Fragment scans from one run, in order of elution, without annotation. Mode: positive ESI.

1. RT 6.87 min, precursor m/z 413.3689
105.068: 17, 111.119: 11, 119.085: 21, 131.085: 34, 133.097: 21, 147.116: 11, 151.108: 11, 159.116: 29, 162.103: 10, 171.102: 10, 176.154: 13, 177.124: 17, 187.142: 10, 191.145: 10, 201.162: 43, 215.190: 14, 223.240: 12, 231.168: 17, 233.194: 11, 235.240: 11, 257.061: 11, 259.204: 21, 261.253: 15, 266.148: 12, 274.231: 11, 277.142: 11, 298.255: 17, 313.216: 12, 391.776: 12, 395.365: 100, 396.375: 40, 397.337: 11, 397.385: 13, 398.332: 11, 411.237: 13, 411.360: 26

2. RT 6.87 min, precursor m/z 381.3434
95.085: 23, 97.096: 31, 97.993: 27, 105.072: 22, 106.071: 22, 107.091: 24, 111.120: 27, 115.053: 38, 119.087: 40, 125.060: 23, 125.130: 23, 131.084: 30, 133.101: 56, 134.108: 33, 139.156: 25, 142.076: 38, 143.086: 23, 145.099: 100, 146.109: 23, 147.115: 40, 159.115: 61, 161.131: 34, 171.118: 22, 173.133: 35, 179.121: 25, 193.194: 42, 197.124: 25, 199.150: 40, 233.223: 68, 241.193: 49, 249.251: 38, 255.209: 34, 261.255: 67, 297.265: 40, 327.165: 25, 379.340: 24

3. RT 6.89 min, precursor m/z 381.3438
105.069: 25, 109.103: 39, 111.118: 35, 117.070: 36, 123.116: 21, 125.134: 40, 129.071: 22, 131.085: 40, 133.100: 80, 137.129: 23, 143.084: 22, 145.101: 100, 146.105: 23, 147.116: 41, 149.131: 24, 159.116: 84, 160.119: 25, 161.129: 33, 165.163: 26, 173.131: 55, 175.143: 34, 196.126: 25, 199.150: 42, 201.162: 41, 227.179: 57, 233.228: 22, 241.193: 30, 247.241: 25, 255.210: 51, 261.257: 25, 271.239: 21, 273.255: 23, 275.279: 33, 281.246: 21, 287.265: 26, 315.304: 32

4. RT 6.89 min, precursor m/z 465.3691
97.967: 8, 129.089: 6, 133.087: 48, 135.077: 6, 135.098: 7, 177.086: 8, 177.110: 34, 178.111: 8, 179.102: 7, 183.211: 37, 191.127: 8, 195.120: 7, 199.058: 7, 213.037: 7, 221.139: 7, 239.147: 20, 271.260: 24, 277.218: 12, 283.174: 100, 284.175: 36, 285.175: 8, 291.237: 7, 343.216: 7, 351.210: 7, 375.249: 8, 383.314: 7, 389.305: 7, 421.354: 7, 427.361: 10, 432.320: 9, 442.172: 8, 443.775: 10, 444.152: 7, 462.300: 7, 463.312: 11, 465.376: 55

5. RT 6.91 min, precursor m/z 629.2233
105.033: 40, 139.060: 44, 149.057: 43, 163.074: 91, 164.078: 69, 165.081: 38, 198.150: 38, 210.116: 40, 223.148: 35, 225.122: 35, 252.125: 37, 261.108: 72, 262.117: 38, 283.161: 35, 295.194: 56, 312.266: 68, 312.299: 47, 337.102: 100, 359.220: 43, 365.137: 56, 365.770: 37, 369.142: 35, 382.233: 38, 409.121: 53, 439.350: 35, 447.391: 53, 455.357: 47, 461.284: 38, 469.325: 35, 601.173: 37, 610.411: 37, 612.427: 41, 625.127: 40, 625.430: 37, 626.251: 41, 627.411: 37

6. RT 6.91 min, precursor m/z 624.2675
91.051: 3, 105.032: 30, 106.036: 3, 133.102: 3, 147.119: 4, 151.967: 3, 163.075: 100, 163.107: 3, 164.078: 17, 165.122: 3, 168.112: 3, 175.091: 4, 221.117: 20, 222.121: 3, 227.131: 4, 233.081: 3, 235.146: 4, 247.928: 3, 280.195: 4, 289.283: 4, 311.261: 5, 325.202: 4, 337.102: 13, 338.109: 6, 366.154: 3, 369.134: 19, 370.146: 6, 411.688: 3, 421.328: 3, 427.173: 7, 435.330: 4, 447.380: 4, 451.194: 3, 535.424: 3, 537.796: 3, 621.433: 6

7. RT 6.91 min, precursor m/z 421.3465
132.129: 6, 133.086: 47, 134.089: 6, 159.115: 6, 166.004: 6, 167.141: 6, 172.016: 7, 177.111: 11, 178.122: 6, 181.192: 7, 183.208: 12, 193.097: 6, 195.120: 12, 207.170: 6, 215.187: 6, 221.146: 9, 222.142: 9, 234.035: 7, 239.148: 100, 240.149: 17, 241.149: 6, 257.128: 6, 257.182: 6, 271.259: 12, 273.230: 8, 279.227: 6, 311.189: 7, 355.272: 8, 365.143: 7, 373.292: 6, 377.327: 7, 383.165: 7, 385.283: 8, 387.315: 9, 404.287: 6, 419.317: 6

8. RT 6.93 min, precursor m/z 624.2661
105.033: 24, 121.100: 5, 124.080: 4, 131.086: 4, 133.085: 12, 135.118: 4, 149.023: 4, 163.074: 100, 164.079: 8, 171.098: 5, 175.086: 3, 177.111: 7, 221.116: 21, 266.249: 4, 283.262: 5, 295.166: 3, 311.290: 10, 312.296: 9, 315.192: 3, 337.104: 12, 338.113: 4, 366.733: 3, 369.133: 17, 370.129: 3, 381.360: 3, 409.335: 5, 415.249: 3, 419.286: 3, 427.176: 5, 427.356: 13, 445.365: 15, 446.363: 5, 620.433: 3, 621.394: 3, 621.446: 7, 622.012: 3

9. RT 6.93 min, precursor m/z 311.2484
109.065: 90, 109.104: 68, 127.113: 65, 133.100: 74, 135.082: 61, 139.109: 74, 141.069: 65, 181.154: 71, 201.955: 94, 203.174: 65, 277.267: 65, 287.170: 61, 289.296: 71, 292.195: 77, 294.280: 42, 309.169: 100

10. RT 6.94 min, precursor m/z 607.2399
93.073: 5, 105.033: 21, 109.102: 5, 115.077: 5, 131.069: 5, 131.087: 8, 133.082: 13, 155.098: 4, 161.009: 5, 161.118: 5, 163.074: 100, 164.076: 17, 166.058: 5, 175.038: 5, 221.122: 12, 231.133: 5, 238.119: 5, 251.169: 5, 257.150: 4, 263.079: 4, 283.260: 8, 293.151: 5, 295.193: 5, 299.809: 5, 303.213: 4, 311.300: 9, 312.296: 4, 326.227: 4, 326.259: 5, 365.147: 6, 365.181: 5, 366.657: 5, 381.208: 5, 503.116: 5, 508.374: 5, 603.876: 6

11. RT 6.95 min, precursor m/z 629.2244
105.033: 43, 113.058: 16, 124.080: 20, 133.085: 57, 146.091: 17, 163.074: 47, 164.078: 36, 166.090: 18, 177.111: 47, 188.105: 15, 190.115: 13, 195.136: 12, 210.113: 15, 219.118: 14, 221.138: 13, 243.148: 18, 254.143: 23, 261.108: 48, 274.180: 18, 277.181: 12, 282.198: 12, 296.194: 19, 311.256: 13, 311.292: 100, 312.292: 20, 337.108: 18, 338.104: 12, 341.220: 12, 353.219: 16, 409.126: 17, 413.400: 12, 419.228: 14, 428.352: 12, 429.182: 17, 450.399: 13, 463.248: 13

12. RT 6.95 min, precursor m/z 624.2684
105.033: 26, 106.036: 5, 124.082: 4, 133.086: 5, 137.063: 2, 144.078: 4, 146.093: 4, 163.075: 100, 164.079: 16, 168.104: 2, 177.110: 4, 190.122: 3, 221.117: 11, 222.121: 6, 261.106: 3, 267.269: 3, 268.274: 3, 283.262: 7, 311.251: 5, 311.294: 14, 312.262: 3, 337.103: 16, 369.128: 14, 381.347: 3, 411.724: 3, 427.172: 6, 427.352: 6, 428.173: 3, 428.361: 3, 435.325: 5, 445.366: 6, 607.243: 3, 620.394: 3, 620.442: 3, 621.447: 4, 624.272: 3

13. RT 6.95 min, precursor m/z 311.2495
98.972: 5, 123.117: 5, 127.113: 5, 132.088: 6, 135.110: 6, 149.132: 5, 163.079: 6, 168.140: 5, 177.165: 6, 179.134: 5, 189.115: 7, 275.879: 5, 283.248: 5, 295.214: 5, 309.127: 7, 309.158: 5, 309.249: 6, 311.254: 100

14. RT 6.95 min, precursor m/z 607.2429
102.066: 10, 105.032: 49, 113.058: 6, 133.084: 15, 143.085: 6, 145.100: 12, 155.098: 12, 155.118: 7, 161.065: 7, 163.074: 100, 164.078: 15, 168.105: 11, 177.115: 15, 190.119: 10, 191.179: 7, 221.121: 9, 222.121: 9, 232.130: 7, 240.151: 7, 243.155: 7, 254.143: 7, 260.140: 7, 263.215: 7, 279.839: 7, 283.261: 11, 291.173: 7, 311.299: 16, 365.136: 15, 366.139: 7, 397.218: 7, 427.172: 11, 447.373: 8, 524.421: 7, 588.413: 7, 600.875: 8, 605.349: 8

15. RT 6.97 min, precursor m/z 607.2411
102.071: 6, 105.033: 28, 106.036: 5, 107.035: 3, 133.089: 6, 146.091: 6, 163.075: 100, 164.077: 15, 165.084: 7, 166.086: 3, 175.099: 4, 177.111: 9, 207.063: 5, 210.118: 4, 210.771: 4, 221.116: 7, 221.135: 11, 287.165: 4, 300.850: 3, 302.798: 3, 308.187: 3, 309.192: 4, 311.293: 28, 312.299: 5, 319.870: 4, 325.204: 3, 369.134: 4, 402.326: 3, 427.172: 9, 435.227: 4, 444.320: 4, 459.241: 3, 459.283: 4, 604.380: 4, 605.368: 4, 605.409: 4

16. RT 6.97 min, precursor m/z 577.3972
102.069: 4, 121.103: 8, 123.117: 4, 133.085: 8, 157.102: 7, 159.113: 4, 170.996: 4, 175.113: 5, 182.054: 5, 201.131: 5, 212.137: 4, 227.128: 5, 232.174: 5, 238.171: 4, 255.230: 5, 261.106: 4, 267.160: 9, 285.171: 5, 293.204: 4, 303.185: 5, 311.300: 5, 325.202: 5, 365.133: 6, 368.174: 4, 383.330: 6, 385.227: 5, 397.345: 100, 398.348: 37, 399.355: 5, 415.354: 9, 495.371: 9, 496.374: 8, 501.310: 7, 570.835: 4, 575.348: 8, 575.409: 55

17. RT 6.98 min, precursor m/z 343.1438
105.032: 55, 106.038: 7, 111.082: 6, 111.117: 4, 120.092: 5, 127.048: 5, 127.114: 6, 132.101: 4, 142.044: 5, 157.068: 4, 163.075: 100, 164.078: 12, 165.076: 5, 173.129: 5, 173.964: 5, 185.020: 4, 201.114: 4, 201.148: 21, 202.169: 6, 210.067: 6, 211.132: 5, 241.188: 5, 247.243: 4, 280.152: 4, 295.260: 5, 300.147: 5, 307.269: 4, 313.111: 5, 321.162: 4, 323.267: 5, 326.751: 6, 327.250: 8, 341.200: 4, 341.274: 3

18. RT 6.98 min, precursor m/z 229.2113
97.065: 15, 97.101: 30, 101.057: 13, 103.074: 100, 104.078: 21, 105.027: 15, 107.085: 13, 109.099: 44, 112.084: 18, 117.090: 38, 125.133: 13, 127.111: 14, 131.107: 42, 136.119: 17, 139.053: 17, 139.111: 25, 141.956: 15, 145.093: 17, 145.121: 22, 146.965: 13, 149.060: 20, 154.129: 15, 159.137: 30, 171.081: 15, 173.153: 35, 181.947: 14, 192.115: 17, 193.127: 16, 193.189: 20, 201.080: 16, 202.185: 14, 205.177: 13, 209.152: 15, 209.193: 13, 210.154: 25, 211.207: 19

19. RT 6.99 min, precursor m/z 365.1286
98.973: 14, 121.035: 19, 127.112: 39, 133.102: 15, 149.130: 13, 165.079: 22, 179.110: 13, 201.147: 100, 202.149: 16, 218.148: 15, 223.131: 16, 231.052: 13, 237.184: 15, 243.096: 28, 251.050: 22, 253.136: 13, 261.219: 14, 267.161: 22, 285.176: 15, 285.226: 14, 286.147: 15, 291.214: 15, 301.142: 14, 301.181: 15, 315.215: 14, 317.170: 13, 321.165: 14, 325.201: 28, 327.249: 39, 328.257: 30, 344.174: 14, 347.280: 15, 357.299: 19, 363.201: 14, 363.248: 15, 363.296: 15

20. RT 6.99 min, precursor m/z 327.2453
97.064: 9, 109.099: 14, 121.063: 11, 123.113: 9, 127.111: 100, 128.113: 20, 138.133: 8, 143.104: 11, 157.120: 8, 167.108: 11, 168.076: 10, 169.124: 10, 181.157: 10, 183.064: 10, 196.132: 10, 214.875: 9, 215.029: 10, 252.163: 11, 267.258: 9, 268.166: 11, 269.138: 16, 279.271: 10, 285.276: 47, 286.177: 8, 286.285: 8, 289.251: 8, 293.120: 10, 303.183: 11, 304.204: 9, 304.283: 15, 307.242: 9, 307.270: 19, 308.271: 15, 324.878: 8, 325.197: 91, 325.273: 15

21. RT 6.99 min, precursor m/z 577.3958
102.067: 9, 111.080: 9, 124.080: 17, 133.085: 24, 135.078: 8, 144.080: 10, 145.105: 9, 146.094: 10, 150.103: 9, 161.095: 10, 166.089: 9, 177.110: 11, 188.099: 13, 190.118: 16, 205.140: 9, 221.139: 15, 232.127: 9, 233.075: 14, 254.145: 15, 261.106: 17, 283.264: 14, 294.217: 9, 300.160: 9, 311.290: 14, 312.304: 9, 330.189: 9, 342.715: 9, 351.736: 10, 356.180: 10, 367.137: 12, 397.344: 76, 398.347: 29, 467.277: 9, 543.422: 9, 574.475: 9, 575.412: 100

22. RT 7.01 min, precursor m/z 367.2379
98.974: 2, 125.095: 2, 133.061: 2, 136.168: 3, 147.117: 2, 163.077: 2, 193.169: 2, 198.030: 3, 201.148: 4, 233.078: 2, 237.099: 2, 237.184: 3, 238.193: 2, 244.101: 3, 251.202: 3, 263.057: 3, 267.265: 2, 275.120: 3, 293.277: 2, 301.284: 2, 304.194: 3, 309.218: 2, 325.195: 5, 326.204: 3, 327.255: 2, 331.262: 2, 331.694: 2, 333.194: 5, 334.284: 2, 350.205: 3, 350.306: 3, 364.183: 2, 365.135: 100

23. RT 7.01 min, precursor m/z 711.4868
87.909: 6, 111.071: 5, 116.041: 5, 121.103: 6, 135.080: 6, 155.105: 9, 167.104: 5, 191.138: 5, 196.087: 9, 208.138: 5, 249.099: 5, 283.262: 5, 309.120: 5, 311.290: 12, 364.737: 5, 365.135: 50, 366.135: 40, 367.141: 8, 367.244: 100, 368.248: 20, 370.141: 5, 415.213: 5, 415.898: 6, 437.216: 5, 468.559: 5, 471.166: 7, 483.275: 5, 507.342: 5, 537.354: 7, 611.404: 5, 665.409: 5, 677.423: 6, 708.429: 6, 709.387: 16, 709.431: 14, 709.495: 5

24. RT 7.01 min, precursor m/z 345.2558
105.033: 24, 117.068: 4, 121.105: 4, 127.111: 8, 139.163: 4, 140.115: 6, 143.115: 6, 145.124: 5, 153.094: 5, 163.074: 100, 164.080: 15, 165.073: 4, 172.131: 6, 173.113: 4, 201.147: 50, 202.152: 9, 203.155: 5, 207.087: 8, 209.068: 5, 239.102: 5, 252.122: 7, 271.147: 5, 287.079: 6, 313.178: 4, 313.783: 5, 315.744: 5, 325.186: 6, 325.287: 4, 327.250: 27, 328.254: 12, 333.194: 5, 343.260: 6

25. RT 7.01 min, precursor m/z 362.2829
105.033: 42, 106.037: 3, 117.966: 4, 119.081: 4, 127.073: 4, 127.109: 4, 130.017: 4, 133.054: 4, 133.107: 4, 153.025: 4, 163.074: 100, 164.077: 21, 165.077: 3, 175.125: 4, 179.086: 4, 201.147: 54, 202.147: 8, 239.179: 4, 243.101: 7, 252.239: 4, 257.058: 4, 257.160: 4, 260.984: 4, 277.214: 3, 294.221: 3, 301.153: 4, 317.187: 4, 322.242: 4, 325.183: 3, 327.249: 44, 328.254: 6, 333.191: 5, 341.189: 4, 341.674: 4, 360.366: 4

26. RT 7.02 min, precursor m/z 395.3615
91.056: 4, 105.070: 7, 107.086: 7, 109.099: 6, 127.147: 4, 133.085: 14, 145.102: 15, 147.116: 5, 149.134: 4, 151.098: 4, 157.103: 4, 159.115: 14, 160.122: 5, 161.131: 7, 171.115: 4, 173.133: 6, 177.113: 13, 187.150: 7, 195.122: 79, 196.125: 10, 197.129: 4, 199.149: 4, 201.165: 4, 213.163: 4, 241.198: 6, 242.199: 4, 255.212: 8, 273.250: 4, 283.241: 4, 287.273: 5, 342.187: 4, 377.324: 38, 378.328: 12, 379.329: 4, 393.351: 8, 395.367: 100

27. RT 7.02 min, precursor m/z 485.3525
116.063: 14, 133.087: 17, 134.089: 15, 137.154: 13, 141.112: 24, 151.111: 26, 155.106: 12, 159.112: 11, 177.115: 19, 184.215: 16, 187.145: 15, 197.130: 18, 207.183: 14, 211.132: 11, 261.190: 11, 271.257: 20, 283.174: 54, 284.183: 20, 307.267: 13, 329.241: 15, 355.274: 11, 356.762: 11, 368.258: 11, 406.337: 11, 407.332: 18, 449.345: 15, 465.376: 100, 466.381: 35, 467.286: 13, 467.344: 30, 467.382: 21, 468.364: 17, 482.404: 23, 483.349: 18, 483.398: 14, 485.351: 14

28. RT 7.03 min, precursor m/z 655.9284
102.067: 31, 133.084: 41, 146.094: 19, 177.110: 17, 209.117: 14, 265.168: 17, 311.292: 100, 312.300: 26, 315.896: 14, 328.969: 12, 335.215: 13, 338.104: 13, 365.136: 36, 366.145: 22, 387.231: 14, 433.310: 15, 435.326: 15, 450.244: 13, 459.284: 13, 465.341: 13, 469.355: 15, 481.255: 13, 483.367: 16, 500.093: 13, 507.272: 17, 519.947: 13, 536.506: 13, 623.441: 15, 632.406: 17, 647.237: 13, 650.128: 12, 652.377: 16, 653.270: 13, 653.453: 29, 653.959: 37, 654.394: 20

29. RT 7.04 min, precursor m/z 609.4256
102.066: 7, 105.034: 10, 106.035: 5, 113.059: 4, 117.088: 7, 124.082: 10, 133.087: 13, 145.098: 7, 158.996: 5, 159.114: 4, 163.074: 41, 177.108: 11, 221.116: 11, 243.150: 12, 265.166: 8, 267.271: 5, 309.189: 8, 311.292: 36, 312.297: 12, 325.211: 5, 365.142: 5, 369.126: 9, 370.138: 4, 393.349: 7, 395.368: 35, 396.371: 18, 411.364: 4, 447.377: 5, 448.384: 5, 526.429: 4, 531.387: 23, 532.384: 7, 600.932: 10, 601.423: 11, 607.255: 8, 609.434: 100

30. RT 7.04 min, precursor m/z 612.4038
102.067: 11, 124.080: 10, 133.084: 20, 134.090: 8, 158.999: 8, 159.118: 8, 177.112: 20, 178.111: 9, 210.116: 11, 221.135: 18, 243.149: 11, 265.163: 23, 267.161: 7, 287.176: 9, 309.188: 8, 311.296: 77, 312.296: 17, 325.196: 11, 344.219: 10, 353.213: 9, 394.726: 8, 395.366: 62, 396.370: 46, 411.367: 11, 419.238: 10, 429.368: 8, 434.866: 8, 435.324: 8, 447.383: 8, 531.385: 50, 532.384: 14, 600.920: 15, 601.423: 8, 609.437: 100, 609.936: 51, 610.434: 52

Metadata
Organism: Homo sapiens
Acquired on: maXis
Material: skin swab
Study: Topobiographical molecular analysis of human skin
